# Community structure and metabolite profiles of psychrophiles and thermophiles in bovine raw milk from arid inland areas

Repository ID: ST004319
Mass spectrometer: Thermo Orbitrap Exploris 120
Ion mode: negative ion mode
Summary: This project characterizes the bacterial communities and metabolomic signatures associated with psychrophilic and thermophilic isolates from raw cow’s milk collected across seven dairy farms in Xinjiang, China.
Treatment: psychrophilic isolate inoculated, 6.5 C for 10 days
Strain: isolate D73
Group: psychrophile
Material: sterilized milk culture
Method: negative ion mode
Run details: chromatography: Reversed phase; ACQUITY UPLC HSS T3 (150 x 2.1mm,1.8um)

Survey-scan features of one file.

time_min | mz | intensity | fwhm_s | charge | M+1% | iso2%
6.50 | 744.3931 | 5.6e4 | 2 | - | - | -
6.51 | 777.1679 | 1.3e5 | 3 | - | - | -
6.51 | 161.9138 | 1.2e5 | 86 | - | - | -
6.51 | 107.3590 | 7.4e4 | 6 | - | - | -
6.51 | 141.9240 | 6.0e4 | 6 | - | - | -
6.51 | 125.9291 | 5.9e4 | 7 | - | - | -
6.51 | 528.4798 | 4.0e4 | 3 | - | - | -
6.51 | 954.1127 | 6.1e4 | 2 | - | - | -
6.51 | 681.5094 | 5.8e4 | 9 | - | - | -
6.52 | 775.0494 | 1.3e5 | 2 | - | - | -
6.52 | 700.4962 | 5.9e4 | 3 | - | - | -
6.52 | 648.4700 | 5.5e4 | 3 | - | - | -
6.52 | 234.8203 | 4.3e4 | 2 | - | - | -
6.52 | 116.0719 | 1.1e5 | 74 | - | - | -
6.52 | 788.5454 | 8.2e4 | 4 | - | - | -
6.52 | 372.1583 | 6.4e4 | 9 | - | - | -
6.52 | 611.1619 | 6.4e4 | 7 | - | - | -
6.52 | 816.5724 | 5.6e4 | 7 | - | - | -
6.52 | 842.5910 | 4.9e4 | 3 | - | - | -
6.52 | 600.1500 | 4.9e4 | 2 | - | - | -
6.52 | 406.3078 | 4.5e4 | 4 | - | - | -
6.52 | 847.5838 | 3.7e4 | 3 | - | - | -
6.53 | 773.0545 | 2.0e5 | 3 | - | - | -
6.53 | 614.1452 | 1.5e5 | 23 | - | - | -
6.53 | 701.5337 | 7.5e4 | 26 | - | - | -
6.53 | 730.5772 | 6.7e4 | 26 | - | - | -
6.53 | 812.3407 | 4.3e4 | 4 | - | - | -
6.53 | 300.2631 | 4.3e4 | 2 | - | - | -
6.53 | 708.5282 | 4.3e4 | 2 | - | - | -
6.53 | 934.1871 | 1.9e5 | 3 | 1 | 34 | -
6.53 | 841.1806 | 1.2e5 | 4 | - | - | -
6.53 | 509.1702 | 6.4e4 | 6 | - | - | -
6.53 | 807.5939 | 5.8e4 | 28 | - | - | -
6.53 | 483.3286 | 4.9e4 | 2 | - | - | -
6.53 | 747.5664 | 4.5e4 | 3 | - | - | -
6.53 | 850.6017 | 4.2e4 | 2 | - | - | -
6.54 | 989.1274 | 7.7e4 | 2 | - | - | -
6.54 | 868.6455 | 7.1e4 | 26 | - | - | -
6.54 | 907.1695 | 6.8e4 | 2 | - | - | -
6.54 | 101.9121 | 5.8e4 | 3 | - | - | -
6.54 | 445.0856 | 5.6e4 | 2 | - | - | -
6.54 | 698.5955 | 4.8e4 | 12 | - | - | -
6.54 | 871.6691 | 3.9e4 | 2 | - | - | -
6.54 | 138.8903 | 3.8e4 | 2 | - | - | -
6.54 | 930.6097 | 4.9e4 | 3 | - | - | -
6.54 | 861.6410 | 4.5e4 | 4 | - | - | -
6.55 | 279.2332 | 1.7e5 | 66 | - | - | -
6.55 | 355.8428 | 8.2e4 | 2 | - | - | -
6.55 | 537.3474 | 5.3e4 | 4 | - | - | -
6.55 | 717.5279 | 5.1e4 | 4 | - | - | -
6.55 | 609.5581 | 4.7e4 | 3 | - | - | -
6.55 | 794.5483 | 4.2e4 | 4 | - | - | -
6.55 | 837.0658 | 1.6e5 | 2 | - | - | -
6.55 | 839.0620 | 1.1e5 | 2 | - | - | -
6.55 | 548.4002 | 8.2e4 | 1 | - | - | -
6.55 | 998.1984 | 7.6e4 | 3 | - | - | -
6.55 | 849.5978 | 7.2e4 | 29 | - | - | -
6.55 | 821.5669 | 5.5e4 | 9 | - | - | -
6.55 | 109.0248 | 5.5e4 | 2 | - | - | -
6.55 | 938.2214 | 4.7e4 | 2 | - | - | -
6.56 | 411.2190 | 1.5e5 | 2 | - | - | -
6.56 | 463.3103 | 1.2e5 | 16 | - | - | -
6.56 | 237.9827 | 9.8e4 | 2 | - | - | -
6.56 | 328.2943 | 7.3e4 | 12 | - | - | -
6.56 | 620.4237 | 6.6e4 | 2 | - | - | -
6.56 | 671.0833 | 5.8e4 | 8 | - | - | -
6.56 | 971.1811 | 5.8e4 | 2 | - | - | -
6.56 | 675.1122 | 5.4e4 | 6 | - | - | -
6.56 | 827.5648 | 5.0e4 | 1 | - | - | -
6.56 | 375.0428 | 9.4e4 | 2 | - | - | -
6.56 | 824.5777 | 6.6e4 | 2 | - | - | -
6.56 | 767.5496 | 6.1e4 | 5 | - | - | -
6.56 | 755.5611 | 5.3e4 | 3 | - | - | -
6.56 | 720.4910 | 5.1e4 | 2 | - | - | -
6.57 | 441.2037 | 1.8e5 | 3 | - | - | -
6.57 | 529.1426 | 1.4e5 | 2 | - | - | -
6.57 | 307.1227 | 1.4e5 | 4 | - | - | -
6.57 | 360.2759 | 7.5e4 | 3 | - | - | -
6.57 | 525.1982 | 7.4e4 | 1 | - | - | -
6.57 | 209.0672 | 4.6e4 | 2 | - | - | -
6.57 | 905.1921 | 1.4e5 | 4 | - | - | -
6.57 | 903.0746 | 1.1e5 | 2 | - | - | -
6.57 | 531.4470 | 1.0e5 | 1 | - | - | -
6.57 | 471.1729 | 8.5e4 | 1 | - | - | -
6.57 | 402.1320 | 6.6e4 | 4 | - | - | -
6.57 | 339.2906 | 5.4e4 | 3 | - | - | -
6.57 | 738.5084 | 5.1e4 | 2 | - | - | -
6.58 | 901.0828 | 1.1e5 | 3 | - | - | -
6.58 | 282.2524 | 9.1e4 | 28 | - | - | -
6.58 | 138.8903 | 5.8e4 | 6 | - | - | -
6.58 | 621.4381 | 5.6e4 | 13 | - | - | -
6.58 | 693.5404 | 5.3e4 | 4 | - | - | -
6.58 | 405.2681 | 4.8e4 | 5 | - | - | -
6.58 | 455.2714 | 4.6e4 | 12 | - | - | -
6.58 | 585.1571 | 1.7e5 | 2 | - | - | -
6.58 | 641.2001 | 9.0e4 | 11 | - | - | -
6.58 | 145.9238 | 7.1e4 | 3 | - | - | -
6.58 | 708.1507 | 6.5e4 | 8 | 3 | 77 | -
6.58 | 464.3127 | 5.7e4 | 11 | - | - | -
6.58 | 459.3698 | 5.5e4 | 2 | - | - | -
6.58 | 583.1614 | 1.1e5 | 2 | - | - | -
6.58 | 969.2050 | 9.8e4 | 4 | - | - | -
6.58 | 576.3950 | 7.6e4 | 1 | - | - | -
6.58 | 714.1300 | 5.4e4 | 10 | - | - | -
6.58 | 931.7248 | 4.9e4 | 2 | - | - | -
6.59 | 587.1547 | 9.4e4 | 1 | - | - | -
6.59 | 697.3851 | 7.0e4 | 10 | - | - | -
6.59 | 728.1738 | 6.6e4 | 6 | - | - | -
6.59 | 751.2692 | 6.0e4 | 2 | - | - | -
6.59 | 111.0202 | 5.9e4 | 8 | - | - | -
6.59 | 718.1572 | 5.6e4 | 10 | - | - | -
6.59 | 613.1141 | 5.5e4 | 2 | - | - | -
6.59 | 708.5286 | 5.0e4 | 5 | - | - | -
6.59 | 763.4682 | 4.7e4 | 5 | - | - | -
6.60 | 716.1596 | 1.4e5 | 28 | - | - | -
6.60 | 597.1561 | 1.0e5 | 9 | - | - | -
6.60 | 707.1498 | 1.0e5 | 8 | - | - | -
6.60 | 778.3926 | 1.0e5 | 10 | - | - | -
6.60 | 588.3281 | 8.8e4 | 10 | - | - | -
6.60 | 612.1162 | 8.5e4 | 12 | - | - | -
6.60 | 886.6665 | 8.1e4 | 2 | - | - | -
6.60 | 778.2879 | 7.9e4 | 2 | - | - | -
6.60 | 767.1144 | 7.4e4 | 7 | 1 | 63 | 95
6.60 | 965.0865 | 7.3e4 | 3 | - | - | -
6.60 | 283.2282 | 6.6e4 | 10 | - | - | -
6.60 | 664.3061 | 6.6e4 | 4 | - | - | -
6.60 | 195.9061 | 6.3e4 | 8 | - | - | -
6.60 | 285.2438 | 5.9e4 | 4 | - | - | -
6.60 | 348.2758 | 5.4e4 | 3 | - | - | -
6.60 | 515.0856 | 5.4e4 | 4 | - | - | -
6.60 | 182.9887 | 5.1e4 | 4 | - | - | -
6.60 | 577.1838 | 4.8e4 | 3 | - | - | -
6.60 | 297.0476 | 1.9e5 | 4 | - | - | -
6.60 | 155.8659 | 9.3e4 | 38 | - | - | -
6.60 | 650.0907 | 7.9e4 | 33 | - | - | -
6.60 | 327.1606 | 6.9e4 | 1 | - | - | -
6.60 | 643.3774 | 6.7e4 | 4 | - | - | -
6.60 | 812.3409 | 6.5e4 | 5 | - | - | -
6.60 | 813.3377 | 6.2e4 | 9 | - | - | -
6.61 | 710.4431 | 7.8e4 | 1 | - | - | -
6.61 | 711.0377 | 7.1e4 | 4 | - | - | -
6.61 | 303.2333 | 5.9e4 | 9 | - | - | -
6.61 | 410.2059 | 5.6e4 | 5 | - | - | -
6.61 | 620.2773 | 4.6e4 | 5 | - | - | -
6.61 | 517.3544 | 1.9e5 | 2 | 1 | 43 | -
6.61 | 515.3543 | 7.8e4 | 6 | - | - | -
6.61 | 347.0112 | 7.5e4 | 12 | - | - | -
6.61 | 311.2596 | 7.2e4 | 4 | - | - | -
6.61 | 123.9023 | 6.4e4 | 5 | - | - | -
6.61 | 519.3921 | 5.5e4 | 2 | - | - | -
6.61 | 974.1342 | 5.5e4 | 5 | - | - | -
6.61 | 482.3336 | 5.1e4 | 6 | - | - | -
6.62 | 137.8920 | 1.9e5 | 31 | - | - | -
6.62 | 567.3370 | 8.7e4 | 1 | - | - | -
6.62 | 576.1861 | 8.7e4 | 9 | - | - | -
6.62 | 383.0713 | 5.9e4 | 4 | - | - | -
6.62 | 615.1451 | 8.5e4 | 27 | - | - | -
6.62 | 407.1870 | 5.5e4 | 2 | - | - | -
6.62 | 327.2545 | 1.7e5 | 6 | - | - | -
6.62 | 589.1235 | 1.4e5 | 57 | - | - | -
6.62 | 475.2896 | 1.3e5 | 2 | - | - | -
6.62 | 821.3683 | 5.5e4 | 4 | - | - | -
6.62 | 410.2474 | 4.3e4 | 2 | - | - | -
6.62 | 727.2923 | 3.8e4 | 2 | - | - | -
6.63 | 711.2610 | 1.0e5 | 2 | - | - | -
6.63 | 658.1909 | 7.7e4 | 20 | - | - | -
6.63 | 601.5248 | 6.5e4 | 3 | - | - | -
6.63 | 213.1864 | 4.2e4 | 3 | - | - | -
6.63 | 901.1425 | 4.2e4 | 2 | - | - | -
6.63 | 516.2194 | 4.1e4 | 3 | - | - | -
6.63 | 239.0674 | 6.2e4 | 28 | - | - | -
6.63 | 443.2240 | 5.9e4 | 1 | - | - | -
6.63 | 509.1707 | 5.6e4 | 3 | - | - | -
6.63 | 775.0500 | 5.4e4 | 2 | - | - | -
6.63 | 616.1426 | 4.5e4 | 4 | - | - | -
6.64 | 473.1707 | 6.8e4 | 10 | - | - | -
6.64 | 775.3630 | 5.9e4 | 5 | - | - | -
6.64 | 416.3385 | 1.2e5 | 3 | - | - | -
6.65 | 657.1931 | 1.1e5 | 18 | - | - | -
6.65 | 839.0616 | 7.3e4 | 1 | - | - | -
6.65 | 346.2751 | 6.0e4 | 1 | - | - | -
6.65 | 244.9857 | 4.8e4 | 14 | - | - | -
6.65 | 234.1503 | 8.0e4 | 2 | - | - | -
6.65 | 837.0644 | 7.4e4 | 3 | - | - | -
6.65 | 733.3624 | 5.7e4 | 8 | - | - | -
6.65 | 669.0858 | 5.6e4 | 6 | - | - | -
6.65 | 528.4793 | 5.4e4 | 3 | - | - | -
6.66 | 521.3894 | 7.8e4 | 1 | - | - | -
6.66 | 623.2579 | 7.7e4 | 8 | - | - | -
6.66 | 574.4159 | 7.6e4 | 2 | - | - | -
6.66 | 395.2657 | 5.9e4 | 3 | - | - | -
6.66 | 571.1129 | 5.4e4 | 3 | - | - | -
6.66 | 171.1029 | 5.2e4 | 2 | - | - | -
6.66 | 156.9780 | 4.3e4 | 2 | - | - | -
6.66 | 697.4479 | 9.5e4 | 2 | - | - | -
6.66 | 316.7798 | 5.5e4 | 1 | - | - | -
6.66 | 699.1352 | 4.7e4 | 3 | - | - | -
6.67 | 513.2225 | 8.6e4 | 1 | - | - | -
6.67 | 738.5086 | 7.4e4 | 4 | - | - | -
6.67 | 383.0714 | 6.9e4 | 3 | - | - | -
6.67 | 239.1292 | 6.6e4 | 14 | - | - | -
6.67 | 611.1620 | 5.7e4 | 4 | - | - | -
6.67 | 497.3312 | 1.4e5 | 2 | - | - | -
6.67 | 984.2232 | 8.3e4 | 4 | - | - | -
6.67 | 763.1480 | 6.0e4 | 4 | - | - | -
6.68 | 921.6900 | 1.0e5 | 3 | - | - | -
6.68 | 889.1820 | 9.8e4 | 3 | 2 | 95 | -
6.68 | 901.0798 | 9.4e4 | 2 | - | - | -
6.68 | 622.1920 | 8.1e4 | 9 | - | - | -
6.68 | 283.2283 | 5.6e4 | 3 | - | - | -
6.68 | 451.3114 | 5.4e4 | 2 | - | - | -
6.68 | 693.1347 | 7.6e4 | 11 | - | - | -
6.68 | 349.2417 | 7.4e4 | 4 | - | - | -
6.69 | 377.2478 | 1.4e5 | 6 | - | - | -
6.69 | 296.2317 | 5.7e4 | 2 | - | - | -
6.69 | 921.1873 | 1.4e5 | 3 | - | - | -
6.69 | 803.6247 | 1.1e5 | 2 | - | - | -
6.69 | 125.9291 | 6.1e4 | 1 | - | - | -
6.70 | 953.1937 | 1.9e5 | 6 | 2 | 76 | -
6.70 | 658.3682 | 6.1e4 | 9 | - | - | -
6.70 | 211.0465 | 1.2e5 | 1 | - | - | -
6.70 | 985.7026 | 9.6e4 | 4 | - | - | -
6.70 | 965.0892 | 7.7e4 | 2 | - | - | -
6.70 | 845.1060 | 5.5e4 | 2 | - | - | -
6.71 | 150.0093 | 1.2e5 | 2 | - | - | -
6.71 | 872.6740 | 6.8e4 | 3 | - | - | -
6.71 | 633.1695 | 5.5e4 | 2 | - | - | -
6.71 | 495.4790 | 7.9e4 | 2 | - | - | -
6.71 | 842.5914 | 7.4e4 | 2 | - | - | -
6.71 | 664.3054 | 7.0e4 | 4 | - | - | -
6.71 | 956.7242 | 6.0e4 | 2 | - | - | -
6.71 | 816.6162 | 5.3e4 | 2 | - | - | -
6.72 | 577.2884 | 1.9e5 | 2 | - | - | -
6.72 | 848.6509 | 1.0e5 | 8 | - | - | -
6.72 | 151.0066 | 6.9e4 | 2 | - | - | -
6.72 | 813.3383 | 6.5e4 | 3 | - | - | -
6.72 | 816.5729 | 9.2e4 | 1 | - | - | -
6.72 | 480.3626 | 9.0e4 | 1 | - | - | -
6.72 | 508.2830 | 8.5e4 | 2 | - | - | -
6.72 | 701.4163 | 8.2e4 | 11 | - | - | -
6.72 | 311.2233 | 6.7e4 | 2 | - | - | -
6.73 | 531.1188 | 1.1e5 | 7 | - | - | -
6.73 | 256.2367 | 1.1e5 | 33 | - | - | -
6.73 | 717.1594 | 9.9e4 | 14 | - | - | -
6.73 | 764.5804 | 8.3e4 | 3 | - | - | -
6.73 | 637.4363 | 8.3e4 | 2 | - | - | -
6.73 | 372.1589 | 7.6e4 | 5 | - | - | -
6.73 | 533.1407 | 6.5e4 | 1 | - | - | -
6.73 | 682.5123 | 9.6e4 | 4 | - | - | -
6.73 | 693.1350 | 8.8e4 | 2 | - | - | -
6.73 | 779.5669 | 8.4e4 | 2 | - | - | -
6.73 | 455.2714 | 6.1e4 | 3 | - | - | -
6.74 | 689.2402 | 1.9e5 | 2 | - | - | -
6.74 | 700.4150 | 1.6e5 | 21 | - | - | -
6.74 | 460.2813 | 1.1e5 | 12 | - | - | -
6.74 | 657.1212 | 9.0e4 | 4 | - | - | -
6.74 | 765.5306 | 6.5e4 | 15 | - | - | -
6.74 | 763.5338 | 1.3e5 | 16 | - | - | -
6.74 | 651.4069 | 1.2e5 | 2 | - | - | -
6.74 | 821.5676 | 1.2e5 | 6 | - | - | -
6.74 | 883.5388 | 1.1e5 | 3 | - | - | -
6.74 | 411.3849 | 8.9e4 | 3 | - | - | -
6.74 | 521.1746 | 7.3e4 | 2 | - | - | -
6.74 | 393.2789 | 2.0e5 | 5 | - | - | -
6.74 | 774.5691 | 1.7e5 | 10 | - | - | -
6.74 | 701.5340 | 1.2e5 | 7 | - | - | -
6.74 | 398.3720 | 8.4e4 | 3 | - | - | -
6.74 | 576.1863 | 7.9e4 | 4 | - | - | -
6.74 | 812.3414 | 7.8e4 | 2 | - | - | -
6.74 | 769.1143 | 7.5e4 | 2 | - | - | -
6.75 | 764.5275 | 1.6e5 | 10 | - | - | -
6.75 | 789.5493 | 1.4e5 | 22 | - | - | -
6.75 | 489.3050 | 1.3e5 | 1 | - | - | -
6.75 | 648.4696 | 1.2e5 | 4 | - | - | -
6.75 | 597.1577 | 9.5e4 | 3 | - | - | -
6.75 | 601.5253 | 9.2e4 | 1 | - | - | -
6.75 | 459.3694 | 7.3e4 | 8 | - | - | -
6.75 | 374.2918 | 1.4e5 | 3 | - | - | -
6.75 | 560.4006 | 1.4e5 | 1 | - | - | -
6.75 | 849.6499 | 1.2e5 | 8 | - | - | -
6.75 | 714.1305 | 1.1e5 | 5 | - | - | -
6.75 | 675.3937 | 1.1e5 | 8 | - | - | -
6.75 | 849.5976 | 1.1e5 | 7 | - | - | -
6.75 | 284.2680 | 8.9e4 | 22 | - | - | -
6.75 | 704.5263 | 8.8e4 | 3 | - | - | -
6.75 | 676.4965 | 8.3e4 | 4 | - | - | -
6.76 | 921.6908 | 1.5e5 | 3 | - | - | -
6.76 | 391.2523 | 1.4e5 | 13 | - | - | -
6.76 | 985.7020 | 1.2e5 | 1 | - | - | -
6.76 | 140.9863 | 9.5e4 | 3 | - | - | -
6.76 | 861.6411 | 9.0e4 | 7 | - | - | -
6.77 | 644.4578 | 1.6e5 | 4 | - | - | -
6.77 | 729.6448 | 1.2e5 | 6 | - | - | -
6.77 | 869.6506 | 1.1e5 | 2 | - | - | -
6.77 | 855.6610 | 1.0e5 | 9 | - | - | -
6.77 | 701.4162 | 8.2e4 | 2 | - | - | -
6.77 | 487.4012 | 1.1e5 | 8 | - | - | -
6.77 | 447.0646 | 8.9e4 | 2 | - | - | -
6.78 | 462.0990 | 1.3e5 | 8 | - | - | -
6.78 | 589.3431 | 1.8e5 | 2 | - | - | -
6.78 | 497.3644 | 1.5e5 | 4 | - | - | -
6.78 | 693.4744 | 1.4e5 | 5 | - | - | -
6.78 | 771.3911 | 8.3e4 | 1 | - | - | -
6.79 | 462.2323 | 1.9e5 | 2 | - | - | -
6.79 | 439.2165 | 1.8e5 | 2 | - | - | -
6.79 | 695.2581 | 1.6e5 | 2 | - | - | -
6.79 | 862.5538 | 1.4e5 | 3 | - | - | -
6.79 | 809.6104 | 1.4e5 | 4 | - | - | -
6.79 | 698.4840 | 1.2e5 | 5 | - | - | -
6.79 | 835.3306 | 1.2e5 | 5 | - | - | -
6.79 | 784.5954 | 1.0e5 | 3 | - | - | -
6.79 | 703.4935 | 9.2e4 | 2 | - | - | -
6.79 | 145.0508 | 9.0e4 | 2 | - | - | -
6.79 | 521.3982 | 1.5e5 | 8 | - | - | -
6.79 | 856.6072 | 1.4e5 | 7 | - | - | -
6.79 | 632.1711 | 1.1e5 | 11 | - | - | -
6.79 | 756.5954 | 1.0e5 | 2 | - | - | -
6.79 | 701.3440 | 9.7e4 | 2 | - | - | -
6.79 | 272.9712 | 8.1e4 | 2 | - | - | -
6.80 | 470.2139 | 1.5e5 | 9 | - | - | -
6.80 | 395.2268 | 1.2e5 | 2 | - | - | -
6.80 | 922.6933 | 1.2e5 | 13 | - | - | -
6.80 | 955.1857 | 1.1e5 | 3 | - | - | -
6.80 | 842.5917 | 1.0e5 | 5 | - | - | -
6.80 | 549.3574 | 9.5e4 | 4 | - | - | -
6.80 | 796.5950 | 9.2e4 | 4 | - | - | -
6.80 | 426.2003 | 9.0e4 | 2 | - | - | -
6.80 | 826.5616 | 1.9e5 | 19 | - | - | -
6.80 | 844.4894 | 1.8e5 | 26 | - | - | -
6.80 | 735.9818 | 1.8e5 | 10 | - | - | -
6.80 | 849.5978 | 1.6e5 | 4 | - | - | -
6.80 | 699.9819 | 1.2e5 | 2 | - | - | -
6.80 | 582.3811 | 1.2e5 | 3 | - | - | -
6.80 | 439.4163 | 9.7e4 | 10 | - | - | -
6.81 | 225.0618 | 1.8e5 | 127 | - | - | -
6.81 | 686.4767 | 1.4e5 | 13 | - | - | -
6.81 | 495.4789 | 1.3e5 | 8 | - | - | -
6.81 | 813.3380 | 1.2e5 | 4 | - | - | -
6.81 | 854.5924 | 1.7e5 | 20 | - | - | -
6.81 | 419.0515 | 1.5e5 | 7 | - | - | -
6.81 | 835.5345 | 1.3e5 | 5 | - | - | -
6.81 | 973.1321 | 1.1e5 | 3 | - | - | -
6.81 | 719.3547 | 1.1e5 | 3 | - | - | -
6.81 | 571.1126 | 8.2e4 | 3 | - | - | -
6.82 | 738.5085 | 1.7e5 | 16 | - | - | -
6.82 | 648.0932 | 1.6e5 | 40 | - | - | -
6.82 | 824.5788 | 1.5e5 | 10 | - | - | -
6.82 | 405.0895 | 1.4e5 | 14 | - | - | -
6.82 | 865.5902 | 1.4e5 | 2 | - | - | -
6.82 | 958.7436 | 1.3e5 | 3 | - | - | -
6.82 | 112.9858 | 1.2e5 | 14 | - | - | -
6.82 | 983.2169 | 1.2e5 | 2 | - | - | -
6.82 | 752.3746 | 1.1e5 | 11 | - | - | -
6.82 | 585.3004 | 1.1e5 | 5 | - | - | -
6.82 | 680.6202 | 1.1e5 | 2 | - | - | -
6.82 | 907.7030 | 1.1e5 | 2 | - | - | -
6.82 | 443.2477 | 2.0e5 | 1 | - | - | -
6.82 | 629.5197 | 2.0e5 | 4 | - | - | -
6.82 | 788.5465 | 2.0e5 | 20 | - | - | -
6.82 | 847.6490 | 1.9e5 | 16 | - | - | -
6.82 | 777.2717 | 1.5e5 | 2 | - | - | -
6.82 | 828.5768 | 1.5e5 | 16 | - | - | -
6.82 | 539.0757 | 1.4e5 | 6 | - | - | -
6.82 | 809.5196 | 1.3e5 | 11 | - | - | -
6.82 | 730.5783 | 1.2e5 | 6 | - | - | -
6.82 | 284.2680 | 1.1e5 | 2 | - | - | -
6.82 | 903.5906 | 1.1e5 | 5 | - | - | -
6.83 | 625.4162 | 1.9e5 | 1 | - | - | -
6.83 | 609.5584 | 1.7e5 | 6 | - | - | -
6.83 | 675.3948 | 1.4e5 | 8 | - | - | -
6.83 | 408.2185 | 1.3e5 | 8 | - | - | -
6.83 | 787.5554 | 1.2e5 | 3 | - | - | -
6.83 | 707.1501 | 1.1e5 | 8 | - | - | -
6.83 | 658.4738 | 1.0e5 | 3 | - | - | -
6.83 | 868.6468 | 2.0e5 | 18 | - | - | -
6.83 | 621.4368 | 1.6e5 | 10 | - | - | -
6.83 | 487.4014 | 1.5e5 | 6 | - | - | -
6.83 | 411.3850 | 1.4e5 | 4 | - | - | -
6.83 | 755.3548 | 1.4e5 | 3 | - | - | -
6.83 | 744.5550 | 1.2e5 | 3 | - | - | -
6.83 | 861.6410 | 9.2e4 | 3 | - | - | -
6.84 | 881.6446 | 1.9e5 | 9 | - | - | -
6.84 | 670.4552 | 1.8e5 | 20 | - | - | -
6.84 | 856.6080 | 1.8e5 | 8 | - | - | -
6.84 | 809.6110 | 1.7e5 | 9 | - | - | -
6.84 | 688.5299 | 1.6e5 | 22 | - | - | -
6.84 | 277.1664 | 1.6e5 | 2 | - | - | -
6.84 | 930.7041 | 1.4e5 | 4 | - | - | -
6.84 | 855.5972 | 1.3e5 | 3 | - | - | -
6.84 | 140.9863 | 9.1e4 | 2 | - | - | -
6.84 | 455.2296 | 8.5e4 | 2 | - | - | -
6.84 | 778.5632 | 1.3e5 | 14 | - | - | -
6.84 | 736.5262 | 1.2e5 | 4 | - | - | -
6.85 | 634.4733 | 1.7e5 | 3 | - | - | -
6.85 | 213.0957 | 1.6e5 | 2 | - | - | -
6.85 | 764.5801 | 1.3e5 | 6 | - | - | -
6.85 | 749.5311 | 1.0e5 | 5 | - | - | -
6.85 | 368.9769 | 1.3e5 | 3 | - | - | -
6.85 | 801.5721 | 1.2e5 | 7 | - | - | -
6.85 | 508.1047 | 1.1e5 | 4 | - | - | -
